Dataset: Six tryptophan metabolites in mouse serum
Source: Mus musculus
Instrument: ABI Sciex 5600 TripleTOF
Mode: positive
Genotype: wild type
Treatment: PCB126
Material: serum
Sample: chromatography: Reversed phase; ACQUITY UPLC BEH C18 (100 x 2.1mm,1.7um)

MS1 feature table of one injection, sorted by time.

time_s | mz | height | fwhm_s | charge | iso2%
31 | 285.849 | 9.3e1 | 14 | - | -
31 | 174.954 | 8.5e1 | 29 | - | -
31 | 107.050 | 7.6e1 | 14 | - | -
31 | 189.959 | 7.6e1 | 24 | - | -
33 | 310.228 | 8.0e1 | 24 | - | -
33 | 313.234 | 5.6e1 | 12 | - | -
36 | 194.117 | 3.6e2 | 12 | - | -
36 | 473.276 | 7.9e1 | 21 | - | -
38 | 122.964 | 2.3e2 | 17 | - | -
38 | 296.860 | 1.3e2 | 17 | - | -
38 | 313.907 | 7.5e1 | 12 | - | -
41 | 384.308 | 1.5e2 | 29 | - | -
41 | 187.923 | 1.2e2 | 19 | - | -
41 | 382.281 | 1.2e2 | 14 | - | -
41 | 605.388 | 1.1e2 | 33 | - | -
41 | 156.042 | 1.0e2 | 38 | - | -
41 | 304.851 | 7.7e1 | 21 | - | -
41 | 115.962 | 7.6e1 | 14 | - | -
41 | 333.814 | 7.3e1 | 24 | - | -
41 | 185.114 | 7.0e1 | 24 | - | -
41 | 181.085 | 6.4e1 | 19 | - | -
43 | 525.362 | 3.8e2 | 10 | - | -
43 | 190.933 | 3.4e2 | 24 | - | -
43 | 569.392 | 2.5e2 | 10 | - | -
43 | 215.087 | 2.4e2 | 12 | - | -
43 | 495.318 | 2.3e2 | 19 | - | -
43 | 256.079 | 2.3e2 | 21 | - | -
43 | 396.265 | 2.0e2 | 14 | - | -
43 | 641.448 | 2.0e2 | 24 | - | -
43 | 379.229 | 2.0e2 | 12 | - | -
43 | 299.110 | 1.9e2 | 26 | - | -
43 | 432.267 | 1.8e2 | 17 | - | -
43 | 121.970 | 1.8e2 | 12 | - | -
43 | 277.861 | 1.7e2 | 33 | - | -
43 | 68.993 | 1.7e2 | 12 | - | -
43 | 314.166 | 1.6e2 | 14 | - | -
43 | 210.928 | 1.6e2 | 17 | - | -
43 | 286.281 | 1.5e2 | 17 | - | -
43 | 235.169 | 1.4e2 | 14 | - | -
43 | 270.888 | 1.3e2 | 29 | - | -
